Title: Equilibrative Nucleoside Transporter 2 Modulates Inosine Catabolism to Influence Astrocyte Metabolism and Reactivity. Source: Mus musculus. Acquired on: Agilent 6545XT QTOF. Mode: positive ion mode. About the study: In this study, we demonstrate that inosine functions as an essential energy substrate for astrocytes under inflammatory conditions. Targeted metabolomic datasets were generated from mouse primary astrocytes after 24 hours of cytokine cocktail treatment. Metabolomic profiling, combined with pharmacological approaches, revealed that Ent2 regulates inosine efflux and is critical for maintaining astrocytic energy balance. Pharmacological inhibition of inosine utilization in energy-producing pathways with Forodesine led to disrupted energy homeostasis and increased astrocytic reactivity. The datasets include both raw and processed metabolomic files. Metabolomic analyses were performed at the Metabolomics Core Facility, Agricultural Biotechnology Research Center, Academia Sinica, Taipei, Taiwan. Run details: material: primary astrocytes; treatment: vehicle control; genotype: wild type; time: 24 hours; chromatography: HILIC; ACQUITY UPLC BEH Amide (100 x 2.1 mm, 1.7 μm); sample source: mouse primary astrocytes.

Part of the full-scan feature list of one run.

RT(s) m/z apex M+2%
781 425.361 3.9e2 -
782 109.064 4.8e2 -
782 112.076 3.2e2 -
783 393.286 4.1e2 -
784 155.107 2.9e2 -
785 143.117 2.6e2 -
785 117.110 6.3e2 -
785 237.195 4.8e2 -
785 108.044 3.4e2 -
786 95.086 8.0e2 -
786 169.085 6.7e2 -
786 79.054 3.5e2 -
786 110.096 3.1e2 -
787 95.059 2.7e2 -
787 265.003 3.8e2 -
787 138.127 2.5e2 -
788 239.212 3.5e2 -
788 113.045 3.0e2 -
789 85.065 4.1e2 -
789 288.288 3.5e2 -
790 118.122 3.2e2 -
790 55.054 2.8e2 -
790 81.070 7.6e2 -
790 153.138 3.9e2 -
791 110.096 3.9e2 -
791 155.107 3.2e2 -
792 137.097 4.7e2 -
793 107.086 4.0e2 -
794 109.064 4.9e2 -
795 85.065 3.2e2 -
795 136.062 4.0e2 -
795 143.117 2.8e2 -
797 118.122 3.5e2 -
797 222.113 2.8e2 -
798 124.086 5.6e2 -
798 122.096 4.3e2 -
798 202.105 2.9e2 -
798 138.066 1.5e3 -
798 108.044 2.6e2 -
799 152.070 4.1e2 -
799 130.141 3.4e2 -
800 137.097 4.1e2 -
800 157.086 3.5e2 -
800 266.864 3.4e2 -
801 127.074 5.4e2 -
801 288.288 4.0e2 -
801 214.179 4.9e2 -
802 437.302 2.7e2 -
802 119.086 4.7e2 -
803 141.091 4.6e2 -
803 123.116 4.2e2 -
803 222.113 2.7e2 -
804 463.316 2.6e2 -
805 181.123 3.7e2 -
805 193.121 3.3e2 -
805 184.179 2.8e2 -
806 112.076 3.6e2 -
807 105.954 5.9e2 -
807 122.096 5.3e2 -
807 79.054 2.9e2 -
808 103.086 9.2e2 -
808 107.086 3.9e2 -
809 128.070 2.6e2 -
809 111.044 3.9e2 -
809 265.002 3.2e2 -
810 181.123 3.4e2 -
811 157.086 3.3e2 -
811 109.064 4.9e2 -
812 121.101 6.0e2 -
812 118.122 3.7e2 -
813 123.117 3.7e2 -
815 139.051 4.1e2 -
815 137.097 4.1e2 -
815 93.070 3.5e2 -
816 413.263 2.5e2 -
817 162.898 3.3e2 -
817 96.080 2.7e2 -
817 234.917 2.5e2 -
818 155.107 2.8e2 -
819 107.086 2.9e2 -
822 100.083 2.7e2 -
823 194.117 4.2e2 -
823 153.091 3.4e2 -
823 85.065 2.3e2 -
824 437.095 2.4e2 -
824 110.096 3.5e2 -
824 125.096 3.1e2 -
826 85.084 3.8e2 -
826 119.086 3.8e2 -
826 123.117 3.2e2 -
826 79.054 3.0e2 -
827 181.123 3.6e2 -
827 109.064 3.1e2 -
829 125.071 5.4e2 -
829 81.913 3.5e2 -
829 93.070 2.9e2 -
830 139.094 3.1e2 -
830 234.917 2.3e2 -
831 112.095 4.2e2 -
832 288.288 3.5e2 -
832 139.050 2.5e2 -
833 122.096 3.7e2 -
833 85.084 3.8e2 -
833 425.361 2.6e2 -
835 222.112 3.1e2 -
835 124.076 4.3e2 -
836 77.038 3.3e2 -
838 162.899 3.1e2 -
838 153.091 3.0e2 -
840 143.117 4.5e2 -
843 159.168 3.6e2 -
843 79.054 3.2e2 -
843 214.179 3.0e2 -
844 253.227 2.6e2 -
844 152.070 3.2e2 -
844 180.979 2.5e2 -
845 74.096 6.8e2 -
845 234.917 3.5e2 -
845 99.971 3.3e2 -
846 162.898 3.2e2 -
846 399.345 3.1e2 -
846 91.054 2.9e2 -
846 110.059 2.4e2 -
847 82.914 2.8e2 -
850 129.102 9.5e2 -
851 77.038 3.2e2 -
851 113.115 3.1e2 -
851 124.076 3.8e2 -
854 142.035 3.1e2 -
854 122.096 3.0e2 -
854 139.095 2.8e2 -
854 82.914 2.7e2 -
855 183.102 2.4e2 -
856 393.286 3.3e2 -
857 485.429 3.3e2 -
858 159.168 3.3e2 -
859 75.091 2.7e2 -
859 110.096 3.0e2 -
860 372.828 3.7e2 -
860 113.115 3.2e2 -
860 125.071 2.8e2 -
863 288.288 3.3e2 -
864 75.092 3.7e2 -
864 263.145 2.9e2 -
865 125.025 3.9e2 -
865 306.857 3.9e2 -
865 169.085 3.1e2 -
865 162.899 4.7e2 -
866 139.095 3.2e2 -
867 485.429 2.6e2 -
869 104.106 1.2e3 -
870 152.070 3.6e2 -
870 82.914 2.7e2 -
871 122.096 3.1e2 -
872 101.008 3.5e2 -
873 139.095 3.7e2 -
875 234.917 3.4e2 -
877 118.122 2.8e2 -
878 169.085 2.8e2 -
878 421.328 2.7e2 -
879 73.084 4.5e2 -
879 372.829 2.9e2 -
880 139.095 3.1e2 -
880 143.018 3.4e2 -
881 117.110 3.0e2 -
882 126.021 3.4e2 -
882 399.346 2.8e2 -
883 75.092 4.2e2 -
883 169.085 3.7e2 -
883 153.138 3.6e2 -
883 125.071 3.0e2 -
885 91.054 3.4e2 -
885 122.096 2.8e2 -
885 288.288 2.4e2 -
886 162.898 3.5e2 -
888 139.075 4.0e2 -
889 223.976 5.0e2 -
889 421.328 2.8e2 -
890 288.288 2.8e2 -
891 146.926 2.9e2 -
892 117.110 3.6e2 -
892 118.122 3.1e2 -
893 104.071 3.2e2 -
894 263.145 4.2e2 -
895 393.285 3.1e2 -
895 115.076 4.7e2 -
895 99.978 3.3e2 -
895 241.002 3.2e2 -
895 78.956 2.6e2 -
896 122.096 2.8e2 -
896 184.179 3.5e2 -
897 124.076 3.9e2 -
897 125.025 3.8e2 -
898 81.913 2.7e2 -
900 149.023 3.7e2 -
900 93.070 2.4e2 -
901 73.084 4.0e2 -
901 421.328 2.4e2 -
901 137.097 3.0e2 -
902 109.101 3.2e2 -
